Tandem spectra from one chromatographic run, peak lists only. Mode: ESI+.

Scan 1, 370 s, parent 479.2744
303.2050=1.000
204.1364=0.754
229.1540=0.624
331.2014=0.592
217.1325=0.527
140.1446=0.503
304.2075=0.336
245.1283=0.322
399.2064=0.266
120.0826=0.214
141.1460=0.210
183.1454=0.205
155.0788=0.203
230.1592=0.190
332.2095=0.168
286.1724=0.164
298.1724=0.158
188.1411=0.154
118.0691=0.136
428.2521=0.134
218.1412=0.132
167.0746=0.122
92.0991=0.118
84.0475=0.115
305.2097=0.115
320.2579=0.115
246.1362=0.114
110.0774=0.109

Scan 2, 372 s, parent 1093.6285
827.4278=1.000
583.3212=0.804
828.4324=0.481
1093.6282=0.369
584.3260=0.344
455.2652=0.342
849.5215=0.231
267.2054=0.222
850.5278=0.132
342.1783=0.103
456.2653=0.100
555.3257=0.100
245.1142=0.090
364.2550=0.088
427.2658=0.082
829.4333=0.075
239.2095=0.062
268.2044=0.060
453.2088=0.056
730.3679=0.052
343.1817=0.051
355.1642=0.051
851.5300=0.047
472.2899=0.046
365.2580=0.043
373.1758=0.042
140.1420=0.042
306.1411=0.041

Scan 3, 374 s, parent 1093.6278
827.4265=1.000
583.3214=0.961
828.4350=0.671
267.2044=0.459
343.1812=0.345
829.4341=0.322
1093.6316=0.271
427.2705=0.240
455.2655=0.240
584.3223=0.213
850.5269=0.169
84.0875=0.165
849.5263=0.163
585.3475=0.161
269.2450=0.157
583.4083=0.155
830.4628=0.153
196.1121=0.151
364.2495=0.151
268.2065=0.149
456.2636=0.149
566.2881=0.136
899.1740=0.136
227.1056=0.134
140.1478=0.128
245.1140=0.128
537.3029=0.128
583.1571=0.128

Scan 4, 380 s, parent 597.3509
344.1815=1.000
140.1422=0.983
239.2114=0.825
583.3159=0.664
455.2589=0.604
342.1787=0.603
227.1025=0.468
584.3295=0.453
199.1083=0.427
217.1367=0.383
245.1291=0.284
240.2147=0.280
211.1821=0.271
195.1146=0.267
427.2705=0.239
358.2202=0.224
200.1117=0.216
555.3270=0.209
209.0921=0.207
183.1106=0.203
472.2934=0.202
208.1048=0.192
314.1892=0.192
473.2875=0.192
126.0534=0.190
267.2039=0.183
247.1310=0.173
229.1185=0.164

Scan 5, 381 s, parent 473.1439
409.1732=1.000
473.1448=0.959
410.1770=0.246
411.1720=0.082
155.0855=0.052
205.0277=0.046
427.1770=0.040
226.7851=0.039
412.1715=0.038
185.0319=0.036
175.0305=0.034
88.0412=0.034
287.2161=0.034
322.0641=0.033
314.0483=0.033
117.0955=0.031
150.0910=0.031
288.1656=0.031
274.1831=0.030
415.0065=0.030
370.9844=0.030
232.2057=0.029
296.9755=0.029
210.1194=0.029
154.1635=0.028
188.1530=0.028
280.2233=0.028
284.1203=0.028

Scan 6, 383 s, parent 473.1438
473.1424=1.000
409.1723=0.758
471.1292=0.282
181.0194=0.153
212.0869=0.132
210.0479=0.129
429.3264=0.127
379.1423=0.124
410.1766=0.122
405.2560=0.113
193.1308=0.111
140.1565=0.110
178.1583=0.110
195.1473=0.110
149.0820=0.105
186.1585=0.105
190.1275=0.102
167.1215=0.100
236.2063=0.099
409.2422=0.098
404.8999=0.094
409.8310=0.094
427.1802=0.094
318.1907=0.092
176.1052=0.091
336.8681=0.091
355.2420=0.089
134.0952=0.087

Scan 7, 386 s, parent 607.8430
140.1414=1.000
239.2112=0.437
253.2235=0.176
240.2147=0.154
226.1599=0.132
583.3328=0.131
483.7254=0.127
395.1194=0.124
149.0917=0.122
267.2063=0.118
195.1056=0.116
141.1435=0.113
199.1001=0.111
259.0999=0.111
326.1726=0.108
427.7132=0.108
227.0546=0.106
347.2469=0.106
370.8657=0.106
150.0618=0.104
305.1848=0.104
604.3744=0.104
152.1437=0.103
451.2531=0.103
435.1995=0.101
123.1189=0.099
341.0403=0.099
136.0752=0.098

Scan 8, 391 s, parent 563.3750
563.3745=1.000
174.1191=0.049
520.3914=0.046
496.3372=0.043
102.0614=0.042
154.1561=0.042
322.1818=0.041
205.2014=0.040
144.0809=0.040
253.2361=0.040
307.2337=0.040
463.1803=0.040
175.1120=0.039
446.2011=0.039
176.0682=0.038
350.0307=0.038
222.1449=0.037
320.9626=0.037
379.2623=0.037
140.9012=0.036
146.0970=0.036
290.0144=0.036
265.1474=0.036
80.9493=0.035
157.9855=0.035
234.1211=0.035
561.2611=0.035
118.0936=0.035

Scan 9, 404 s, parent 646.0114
644.0113=1.000
344.1817=0.216
267.2121=0.152
239.2192=0.131
288.1807=0.131
186.1287=0.129
188.0756=0.122
242.0315=0.119
253.2267=0.117
217.1278=0.115
466.9616=0.115
118.0893=0.113
199.1077=0.112
384.2534=0.108
627.4030=0.108
464.2763=0.106
246.9426=0.105
318.9749=0.105
146.9923=0.103
227.1044=0.103
257.1996=0.103
343.1804=0.103
469.2024=0.103
179.1228=0.101
306.8506=0.101
396.8046=0.101
112.1111=0.098
229.1105=0.098

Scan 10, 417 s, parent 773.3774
331.1292=1.000
387.1913=0.611
388.1927=0.176
332.1331=0.141
175.0141=0.102
409.1737=0.090
389.2003=0.053
231.0781=0.047
304.3589=0.032
275.0655=0.031
177.0139=0.030
262.8220=0.028
385.2060=0.027
511.3074=0.027
265.9120=0.027
95.0062=0.026
437.1974=0.026
182.0238=0.026
342.9521=0.026
382.7275=0.026
101.0678=0.025
362.1206=0.025
489.3294=0.025
236.1239=0.025
245.0656=0.025
275.9174=0.024
149.9255=0.024
339.8704=0.024

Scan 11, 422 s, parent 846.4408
437.1921=1.000
119.0861=0.774
415.2108=0.509
135.0809=0.371
281.1373=0.286
416.2143=0.123
129.0534=0.073
438.1952=0.070
120.0904=0.067
147.0657=0.054
136.0847=0.042
133.0634=0.040
300.1124=0.037
295.1138=0.037
432.2426=0.027
173.0924=0.026
417.2192=0.025
367.1445=0.025
117.0703=0.023
282.1403=0.020

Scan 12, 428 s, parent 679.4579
679.4601=1.000
437.1921=0.137
119.0504=0.047
168.1357=0.044
622.0285=0.044
131.0010=0.043
625.2787=0.040
179.8632=0.038
673.8277=0.038
339.1049=0.037
344.1165=0.037
471.8891=0.037
188.1030=0.036
322.8710=0.036
66.8973=0.036
384.2458=0.035
450.4049=0.034
530.1965=0.033
621.4075=0.033
187.0574=0.033
414.8569=0.033
254.8903=0.032
316.2329=0.032
434.8514=0.032
623.0141=0.032
676.3845=0.032
200.9550=0.032
233.0791=0.032

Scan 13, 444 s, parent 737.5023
737.5022=1.000
437.1921=0.214
675.9913=0.195
486.0590=0.139
115.0034=0.117
142.0931=0.117
609.9935=0.117
109.0329=0.114
735.4212=0.114
199.8042=0.112
357.2497=0.112
702.0449=0.112
622.0273=0.110
113.1308=0.108
163.0301=0.107
430.8481=0.103
214.1621=0.100
335.2503=0.100
434.9096=0.098
714.0046=0.097
131.1080=0.095
306.2591=0.095
534.1451=0.095
623.0739=0.095
200.0487=0.093
608.9089=0.093
519.7526=0.092
199.0939=0.090

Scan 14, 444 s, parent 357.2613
357.2590=1.000
105.0656=0.125
291.1839=0.122
260.9562=0.121
113.0040=0.118
148.0741=0.115
123.0396=0.113
329.9500=0.111
134.0217=0.110
172.0297=0.108
280.1714=0.104
135.1124=0.102
147.0599=0.099
195.0891=0.098
97.0986=0.090
153.9909=0.088
108.9436=0.085
250.1708=0.085
148.1225=0.084
120.0873=0.082
193.1034=0.082
331.2129=0.079
110.0983=0.077
117.9922=0.076
238.1414=0.076
241.1541=0.076
173.1160=0.074
174.1297=0.074

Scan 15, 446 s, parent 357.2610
357.2604=1.000
105.0329=0.102
208.8311=0.102
107.0863=0.097
152.1095=0.089
297.9425=0.089
256.2155=0.088
228.1044=0.085
235.9529=0.079
301.1629=0.078
108.8689=0.073
202.9382=0.073
151.0986=0.072
150.1252=0.071
310.1818=0.071
185.0239=0.068
227.0577=0.068
120.0786=0.067
160.8418=0.067
281.1694=0.067
198.1273=0.066
255.1538=0.066
317.1669=0.066
160.0738=0.064
253.1414=0.064
293.2056=0.064
313.1719=0.064
169.0882=0.063

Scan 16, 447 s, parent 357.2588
357.2622=1.000
97.0496=0.137
105.0716=0.109
288.3581=0.106
138.1259=0.105
279.1062=0.096
189.1295=0.092
92.9979=0.090
211.0864=0.084
219.1508=0.084
259.2184=0.084
282.2404=0.084
287.9565=0.083
205.1986=0.081
240.1425=0.081
195.0030=0.080
190.1615=0.078
120.0306=0.077
245.1590=0.077
283.1562=0.077
286.0739=0.077
232.0877=0.076
207.9558=0.074
290.0078=0.074
180.0819=0.073
268.1436=0.073
282.1168=0.071
340.1416=0.071

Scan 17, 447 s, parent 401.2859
401.2853=1.000
296.2896=0.144
107.0851=0.096
269.1700=0.095
393.9626=0.095
180.1753=0.091
264.1740=0.089
118.9637=0.085
183.0982=0.084
141.1090=0.082
202.9183=0.080
218.0927=0.080
243.1741=0.077
241.1663=0.076
331.2044=0.076
364.3863=0.076
288.8714=0.074
213.1333=0.073
186.0881=0.072
188.1165=0.072
110.1065=0.071
117.0697=0.071
229.1895=0.071
115.9647=0.070
157.1396=0.070
274.1898=0.070
228.1253=0.069
232.9971=0.069

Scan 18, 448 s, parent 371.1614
371.1624=1.000
348.0551=0.146
140.9815=0.126
124.0891=0.122
224.0780=0.122
323.0674=0.122
151.0692=0.118
264.9274=0.118
369.3268=0.118
254.1735=0.117
95.0856=0.115
96.9224=0.115
132.9880=0.113
257.1040=0.113
336.9485=0.111
335.1519=0.107
90.9770=0.106
336.0186=0.106
252.1650=0.104
195.1640=0.102
253.0971=0.102
129.0561=0.098
205.1958=0.098
239.0317=0.098
271.2058=0.098
222.1865=0.097
287.9431=0.097
308.1788=0.097

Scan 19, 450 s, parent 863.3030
622.0291=1.000
242.2844=0.866
243.2874=0.207
623.0329=0.169
415.0229=0.057
416.2062=0.056
242.8152=0.053
262.9283=0.053
809.5132=0.053
501.3145=0.051
545.1494=0.051
306.1581=0.050
477.9879=0.050
481.2497=0.050
479.9858=0.049
817.4738=0.049
156.9503=0.048
599.1713=0.048
620.6642=0.048
120.9886=0.046
261.1424=0.046
296.2292=0.046
506.8982=0.046
652.9989=0.046
241.1715=0.045
315.0356=0.045
630.6837=0.045
644.3260=0.045

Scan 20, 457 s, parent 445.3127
445.3112=1.000
162.0921=0.098
205.0277=0.095
437.1840=0.095
92.0742=0.088
112.1076=0.088
265.0082=0.087
130.0516=0.082
193.1308=0.082
263.2216=0.082
276.9484=0.082
443.3567=0.080
115.9603=0.078
128.0508=0.078
372.9282=0.077
401.3994=0.077
286.1477=0.075
262.2332=0.074
322.2103=0.074
399.2274=0.073
307.1605=0.072
112.0423=0.069
146.0658=0.069
164.9289=0.069
266.2880=0.069
405.3160=0.069
159.0367=0.068
228.1613=0.068

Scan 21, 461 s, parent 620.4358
540.0052=1.000
477.9885=0.499
475.9942=0.306
558.0145=0.306
455.9874=0.222
393.9714=0.221
413.9752=0.182
351.9593=0.150
415.9732=0.149
289.9415=0.131
541.0079=0.120
373.9638=0.102
331.9533=0.100
277.2145=0.097
291.9328=0.092
121.0620=0.084
478.9798=0.078
311.9419=0.075
287.9461=0.072
125.9911=0.064
349.9596=0.063
290.9279=0.055
133.0839=0.051
309.9484=0.051
395.9670=0.051
353.9555=0.049
329.9554=0.049
411.9802=0.048

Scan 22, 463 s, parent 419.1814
419.1799=1.000
321.1416=0.710
221.0547=0.446
146.9822=0.274
203.0422=0.137
161.0960=0.078
285.1046=0.071
322.1473=0.055
347.2545=0.043
217.9342=0.039
122.1174=0.033
401.1767=0.033
141.0888=0.032
210.1258=0.032
153.1238=0.032
360.2166=0.032
145.1014=0.031
172.9330=0.031
107.0493=0.029
136.1087=0.029
154.1463=0.029
339.1562=0.029
164.9276=0.027
301.1216=0.027
119.0852=0.026
164.9889=0.026
129.0494=0.026
175.0306=0.026

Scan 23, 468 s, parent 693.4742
693.4761=1.000
301.1442=0.064
226.9576=0.060
419.1743=0.056
691.4415=0.047
65.9980=0.045
355.2198=0.045
488.3670=0.045
284.9387=0.043
191.1250=0.042
305.2336=0.042
606.4782=0.041
372.1650=0.041
316.1871=0.040
376.2412=0.038
661.2597=0.038
133.0889=0.038
176.0578=0.038
366.3471=0.038
449.1893=0.038
578.3916=0.038
320.2617=0.037
446.9732=0.037
690.5256=0.037
354.2763=0.036
377.7736=0.036
633.5079=0.036
283.0894=0.036

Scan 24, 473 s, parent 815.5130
815.5099=1.000
247.2035=0.024
619.6346=0.021
734.9681=0.020
813.0757=0.020
249.2064=0.020
375.2439=0.020
299.1825=0.019
291.2300=0.019
219.1744=0.019
133.0935=0.018
248.2078=0.018
534.2736=0.018
518.3032=0.018
134.0953=0.018
395.2658=0.018
416.9407=0.018
378.8406=0.017
498.2526=0.017
501.1678=0.017
252.1587=0.017
646.8011=0.017
261.0172=0.016
336.2556=0.016
221.1329=0.016
485.2615=0.016
87.0462=0.016
183.1198=0.016

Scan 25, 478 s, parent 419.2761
419.2759=1.000
171.0607=0.055
288.1140=0.052
183.0901=0.048
127.0365=0.046
293.1346=0.035
294.1380=0.027
380.1577=0.026
187.0852=0.025
379.1495=0.021
199.0941=0.019
352.1631=0.019
95.0586=0.018
343.1107=0.018
333.1681=0.018
381.1719=0.017
172.0662=0.017
255.0905=0.016
275.0993=0.016
287.1443=0.016
118.0678=0.016
120.0002=0.016
121.1025=0.016
328.2263=0.016
353.1710=0.015
170.9702=0.015
188.1194=0.015
342.2864=0.015

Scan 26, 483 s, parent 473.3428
473.3457=1.000
119.0916=0.065
120.0785=0.055
115.0758=0.052
125.0832=0.049
385.1464=0.048
84.0457=0.047
369.2253=0.046
336.0732=0.046
458.3586=0.046
182.0560=0.045
159.0518=0.044
215.0851=0.044
226.1779=0.044
133.0683=0.043
363.1692=0.043
171.0454=0.043
398.9657=0.042
119.0417=0.041
199.1078=0.041
251.1526=0.040
280.9960=0.040
131.0670=0.040
328.2332=0.039
176.9663=0.038
181.1585=0.038
200.1667=0.038
265.1086=0.038

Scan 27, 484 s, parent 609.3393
609.3384=1.000
372.7020=0.027
311.2426=0.025
607.3229=0.025
111.0389=0.023
347.9031=0.023
175.0153=0.022
403.2698=0.022
117.0117=0.022
368.2038=0.021
176.0631=0.021
321.2371=0.021
385.1738=0.021
204.0981=0.020
563.3687=0.020
155.0658=0.020
254.8268=0.020
380.3861=0.020
574.8642=0.020
82.9468=0.019
250.8913=0.019
281.0594=0.019
465.3008=0.019
218.9508=0.019
344.2235=0.019
374.8581=0.019
597.6202=0.019
268.9973=0.018

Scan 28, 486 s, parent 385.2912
385.2905=1.000
341.1923=0.166
83.0863=0.160
98.1140=0.155
383.2826=0.153
140.0814=0.149
126.1326=0.141
111.0808=0.139
321.3264=0.135
266.2007=0.129
172.0349=0.127
341.2500=0.125
240.1642=0.121
208.9978=0.119
115.0503=0.117
313.1228=0.117
316.0246=0.117
260.2054=0.115
131.0853=0.112
164.9240=0.110
212.9945=0.110
251.9884=0.110
283.1318=0.110
324.3231=0.108
58.0143=0.106
110.8505=0.100
279.1066=0.100
245.1031=0.098

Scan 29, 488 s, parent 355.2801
355.2813=1.000
148.0864=0.115
137.0953=0.095
124.0737=0.061
256.1997=0.052
117.0763=0.050
127.0967=0.050
175.1112=0.050
227.1016=0.050
128.9907=0.047
175.1296=0.047
215.1115=0.047
188.0188=0.044
140.1167=0.043
315.2017=0.042
100.0611=0.041
337.2990=0.041
243.1587=0.040
254.1578=0.040
291.1296=0.040
109.0474=0.040
272.1561=0.040
145.1006=0.039
208.0906=0.038
303.0738=0.038
154.1217=0.037
213.1066=0.037
313.2881=0.037

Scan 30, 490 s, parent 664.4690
664.4676=1.000
622.0339=0.094
136.0623=0.064
133.0844=0.040
662.4566=0.037
133.1004=0.035
655.2874=0.033
167.0857=0.032
152.0090=0.030
477.5503=0.030
502.3704=0.030
142.0671=0.028
486.3133=0.028
537.1910=0.028
662.7357=0.028
659.6609=0.027
121.0653=0.026
662.4927=0.026
245.1156=0.025
428.2812=0.025
431.7357=0.025
264.9794=0.024
291.2215=0.024
291.2447=0.024
271.1208=0.024
524.3948=0.024
377.2638=0.023
397.2645=0.023

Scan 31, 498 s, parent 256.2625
256.2610=1.000
254.1857=0.109
102.0906=0.088
120.0827=0.084
87.0666=0.068
100.1168=0.067
170.0920=0.063
189.0174=0.062
186.0962=0.058
100.0750=0.056
101.0718=0.055
139.1183=0.055
212.2347=0.053
199.0153=0.047
88.0749=0.046
103.0943=0.046
133.0706=0.046
199.0798=0.046
109.0765=0.046
140.9875=0.046
156.1420=0.046
186.1803=0.046
145.0706=0.045
130.1249=0.043
158.1596=0.043
107.0842=0.041
134.9299=0.041
172.1678=0.041

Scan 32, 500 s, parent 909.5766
909.5748=1.000
196.8673=0.049
315.9644=0.048
905.6178=0.043
673.8225=0.042
205.0477=0.039
412.1606=0.037
864.5993=0.036
579.1570=0.035
580.9813=0.035
792.4887=0.035
231.0048=0.034
164.9265=0.034
244.0926=0.034
296.9722=0.034
337.0215=0.034
399.8442=0.034
87.0425=0.032
226.9559=0.032
529.6245=0.032
855.0628=0.032
325.0250=0.032
752.5170=0.032
254.8173=0.031
785.7651=0.031
124.0892=0.031
234.1760=0.031
248.1249=0.031

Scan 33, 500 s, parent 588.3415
152.0055=1.000
219.1710=0.957
370.1714=0.899
588.3383=0.717
134.0907=0.638
218.0956=0.587
469.1251=0.565
541.7249=0.558
332.2831=0.551
451.2027=0.493
271.1567=0.478
586.4169=0.478
304.1093=0.464
222.1836=0.457
176.0657=0.449
177.1250=0.442
191.0673=0.442
334.2791=0.442
509.9329=0.442
250.2116=0.428
315.0145=0.428
140.9097=0.399
200.9522=0.399
372.1879=0.399
405.2002=0.399
308.8807=0.384
337.2880=0.384
121.1002=0.377

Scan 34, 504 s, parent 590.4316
590.4311=1.000
587.5466=0.488
588.5464=0.172
310.3072=0.156
119.0859=0.086
502.9539=0.056
209.1098=0.052
588.1426=0.052
372.9668=0.049
588.6454=0.049
257.1614=0.048
561.8974=0.043
500.1358=0.042
503.8148=0.040
148.1176=0.039
306.8716=0.039
168.0351=0.038
260.8213=0.037
393.9153=0.037
470.2625=0.037
82.9431=0.037
449.1022=0.037
98.1041=0.036
319.3337=0.036
411.3781=0.036
571.3805=0.036
198.8639=0.036
373.2356=0.036

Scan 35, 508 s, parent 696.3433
581.2436=1.000
637.3007=0.846
659.2871=0.724
582.2484=0.428
525.1814=0.323
638.3071=0.261
393.0858=0.251
337.0229=0.165
526.1792=0.141
639.3041=0.122
583.2407=0.106
660.2936=0.092
347.2434=0.088
677.2927=0.081
469.1187=0.079
449.1615=0.072
394.0957=0.069
132.0932=0.067
87.0481=0.065
693.3207=0.065
219.1745=0.058
299.3065=0.058
659.2015=0.057
291.2145=0.055
351.2298=0.053
612.0969=0.052
312.7607=0.050
659.4925=0.050

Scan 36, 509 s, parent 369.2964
369.2959=1.000
183.1824=0.118
147.1130=0.113
349.1801=0.111
121.1054=0.107
149.1370=0.100
133.0982=0.097
367.1964=0.097
107.0875=0.095
106.0787=0.093
120.0874=0.088
231.2105=0.088
123.1176=0.087
124.0915=0.087
175.0439=0.087
186.1398=0.087
137.1396=0.085
349.3250=0.085
172.1028=0.083
121.0281=0.081
241.1110=0.081
283.2234=0.081
188.0295=0.080
218.2103=0.080
252.1400=0.078
253.1669=0.078
224.2003=0.074
367.2954=0.073

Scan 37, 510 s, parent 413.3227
413.3248=1.000
119.0863=0.130
364.1590=0.079
379.4487=0.078
184.0465=0.075
323.1143=0.072
264.1388=0.071
109.1015=0.069
300.1567=0.069
165.1207=0.068
151.1134=0.067
185.8849=0.067
214.1215=0.067
378.4348=0.066
190.9520=0.064
315.1489=0.064
400.9978=0.060
190.1562=0.059
313.8058=0.059
366.3588=0.059
410.3751=0.059
213.1858=0.058
201.0736=0.056
369.3060=0.055
395.2583=0.054
391.2609=0.053
96.0808=0.052
254.8556=0.052

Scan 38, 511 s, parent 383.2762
383.2764=1.000
251.1467=0.108
96.0886=0.091
230.1599=0.089
107.0864=0.087
336.8432=0.086
325.3265=0.078
183.1273=0.077
233.1523=0.075
151.1126=0.074
176.0132=0.074
184.8835=0.073
175.2071=0.071
253.2809=0.070
317.2063=0.070
249.0561=0.067
343.2399=0.067
336.2596=0.065
178.7986=0.063
381.2943=0.063
289.2639=0.062
145.1043=0.060
132.0956=0.059
298.2449=0.058
324.2159=0.058
340.3952=0.058
299.2139=0.056
201.1639=0.054

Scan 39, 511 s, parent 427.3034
427.3007=1.000
194.1159=0.107
327.2881=0.105
284.0840=0.103
135.1149=0.101
184.8889=0.101
425.3533=0.101
107.0844=0.096
243.1031=0.094
263.1480=0.094
129.0992=0.093
300.2552=0.092
101.1039=0.090
163.1242=0.090
419.9016=0.089
328.2950=0.088
174.0538=0.086
198.9202=0.086
84.0841=0.085
141.0030=0.085
218.0578=0.083
392.4180=0.082
401.2568=0.082
425.2913=0.082
295.1529=0.081
243.0685=0.079
280.0641=0.079
371.2494=0.079

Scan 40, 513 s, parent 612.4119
612.4153=1.000
117.0922=0.178
282.2748=0.129
610.3472=0.126
213.1076=0.088
609.3342=0.088
299.3027=0.081
175.1320=0.080
115.0803=0.070
553.2509=0.065
188.9658=0.058
254.9225=0.058
389.2544=0.058
552.8172=0.058
99.0833=0.058
283.2604=0.058
385.1784=0.056
414.3011=0.056
244.1334=0.055
300.3119=0.055
119.0875=0.054
291.2182=0.054
203.1311=0.053
224.0487=0.053
335.3163=0.053
343.2548=0.053
236.0846=0.052
482.3677=0.052

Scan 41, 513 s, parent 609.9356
117.0920=1.000
414.3028=0.674
607.4128=0.569
150.0938=0.486
108.0844=0.449
115.0782=0.385
101.1019=0.381
493.2254=0.381
215.1410=0.344
307.2588=0.326
566.5673=0.321
285.1304=0.316
608.3651=0.312
231.0657=0.303
607.5616=0.303
299.3087=0.289
197.1115=0.284
335.2508=0.284
332.2106=0.280
553.3093=0.280
250.1712=0.275
163.1115=0.271
255.1574=0.271
166.0904=0.266
308.3191=0.266
310.3065=0.266
311.3142=0.266
340.0946=0.266

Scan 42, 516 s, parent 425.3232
425.3214=1.000
95.0858=0.152
362.4088=0.147
327.2860=0.128
209.1303=0.127
295.0984=0.127
186.1508=0.125
415.4369=0.123
157.8335=0.121
206.1940=0.119
199.1306=0.117
201.0935=0.112
301.1201=0.112
147.1155=0.108
92.9693=0.106
380.3867=0.106
90.9734=0.105
159.0872=0.105
397.1817=0.105
408.2639=0.105
366.0281=0.101
343.2179=0.099
361.2139=0.099
143.0309=0.097
322.2182=0.097
100.1090=0.095
279.1435=0.095
284.8150=0.090

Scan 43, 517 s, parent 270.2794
270.2784=1.000
268.1138=0.135
109.1120=0.098
191.2133=0.096
111.1274=0.095
203.8231=0.092
108.0535=0.091
148.0936=0.091
253.2115=0.083
103.0965=0.082
217.1488=0.081
156.1150=0.079
161.1019=0.079
135.1172=0.078
160.1068=0.075
211.8964=0.075
226.2536=0.073
154.1269=0.069
165.0826=0.069
164.9881=0.063
185.1432=0.063
254.2469=0.063
170.0981=0.062
213.1106=0.061
241.0928=0.061
102.9472=0.059
114.9077=0.059
226.0708=0.055

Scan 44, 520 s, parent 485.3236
485.3251=1.000
483.3033=0.249
345.1701=0.172
329.1768=0.164
184.8905=0.128
404.6653=0.114
176.0609=0.099
140.9630=0.097
346.8962=0.092
341.0378=0.089
378.1688=0.089
483.3422=0.085
140.0464=0.083
167.1092=0.083
171.0069=0.083
441.3102=0.083
137.1329=0.082
199.1645=0.081
312.1183=0.081
401.2375=0.076
142.0532=0.075
195.1381=0.074
451.8249=0.074
131.0833=0.072
197.1483=0.072
154.1665=0.071
327.2122=0.071
361.2256=0.071

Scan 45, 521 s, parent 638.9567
115.0762=1.000
117.0879=0.871
175.1374=0.554
234.1862=0.539
581.2451=0.523
233.1708=0.513
353.1800=0.446
241.0577=0.394
525.1739=0.383
130.0997=0.363
144.1029=0.352
239.1554=0.347
420.2893=0.342
501.4007=0.342
167.9892=0.337
636.4719=0.337
299.0940=0.332
401.1260=0.332
310.3192=0.326
99.0814=0.321
224.0609=0.311
260.9954=0.311
147.1109=0.306
509.4945=0.306
357.1717=0.301
452.1630=0.301
239.0816=0.295
500.3107=0.295

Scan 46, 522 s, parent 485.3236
485.3232=1.000
483.3068=0.437
329.1779=0.191
345.1669=0.091
171.0075=0.072
330.1780=0.058
262.2558=0.047
195.1346=0.046
184.9541=0.041
444.3640=0.040
156.1176=0.038
393.7547=0.038
428.3604=0.038
283.2607=0.037
388.3846=0.036
82.9470=0.036
378.3814=0.036
189.0124=0.034
269.2132=0.033
331.1869=0.033
386.2485=0.032
257.2673=0.032
181.0869=0.031
223.1869=0.031
254.1933=0.031
428.2657=0.031
151.0404=0.030
327.1560=0.029

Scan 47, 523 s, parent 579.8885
87.0458=1.000
559.3678=0.867
560.3611=0.500
381.2931=0.488
261.1678=0.418
203.1264=0.414
577.4568=0.398
573.3640=0.340
399.2337=0.324
559.8651=0.324
89.0648=0.305
533.3329=0.305
141.8708=0.301
417.2462=0.285
475.2890=0.277
576.3442=0.277
188.0762=0.270
215.0537=0.254
115.0740=0.250
161.0825=0.250
117.0895=0.246
138.9078=0.246
145.0901=0.246
299.2590=0.242
476.2924=0.242
576.6115=0.242
186.1564=0.234
315.1424=0.234

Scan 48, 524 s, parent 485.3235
485.3213=1.000
483.3069=0.957
329.1712=0.125
256.2607=0.108
189.0196=0.107
82.9542=0.106
195.1323=0.099
127.1127=0.095
471.8947=0.095
330.1770=0.093
343.1505=0.091
239.1492=0.087
101.0760=0.085
163.1142=0.085
242.2828=0.083
431.2824=0.083
190.1621=0.081
176.0621=0.079
308.1972=0.079
345.1755=0.078
371.2729=0.076
111.8828=0.075
309.1227=0.075
370.2661=0.075
373.2174=0.072
225.0469=0.069
345.3318=0.069
482.5384=0.069

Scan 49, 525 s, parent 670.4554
670.4560=1.000
175.1327=0.074
233.1729=0.067
117.0923=0.064
372.2466=0.056
429.2816=0.053
622.0304=0.052
244.1181=0.044
667.5437=0.031
389.2514=0.029
184.8920=0.026
447.2997=0.026
623.0337=0.026
487.3304=0.025
582.3734=0.024
435.8316=0.024
242.8464=0.024
139.0766=0.023
340.0291=0.021
519.2964=0.021
513.9060=0.021
621.4213=0.021
624.6098=0.021

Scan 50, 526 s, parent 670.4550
670.4564=1.000
117.0911=0.069
622.0359=0.067
621.4211=0.055
157.1031=0.046
389.2491=0.044
175.1324=0.039
184.8893=0.035
118.0932=0.028
133.0847=0.027
117.0636=0.026
141.0692=0.026
539.8077=0.024
220.2180=0.024
175.0298=0.024
507.3473=0.023
255.1608=0.023
371.2265=0.023
125.1391=0.023
196.1711=0.023
505.3440=0.023
558.8495=0.023
203.1302=0.022
332.1353=0.022
496.4761=0.022
146.9397=0.022
213.0585=0.022
93.0710=0.021

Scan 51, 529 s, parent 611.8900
611.8886=1.000
609.3380=0.210
87.0450=0.128
588.8893=0.108
399.2326=0.094
261.1787=0.091
203.1283=0.081
495.3111=0.062
610.3347=0.059
610.3698=0.056
589.8805=0.055
231.0807=0.053
589.4811=0.051
473.2598=0.051
145.0875=0.050
319.2081=0.048
89.0628=0.048
588.3878=0.048
157.0901=0.046
282.2825=0.046
168.0844=0.046
299.3148=0.046
609.4343=0.046
516.3252=0.045
344.7627=0.044
98.1003=0.044
591.8762=0.044
251.0429=0.043

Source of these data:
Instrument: maxis
Preparation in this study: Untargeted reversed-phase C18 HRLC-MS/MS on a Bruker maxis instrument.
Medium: RPMI
Run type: medium control
Study: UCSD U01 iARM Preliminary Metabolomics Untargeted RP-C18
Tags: UCSD U01
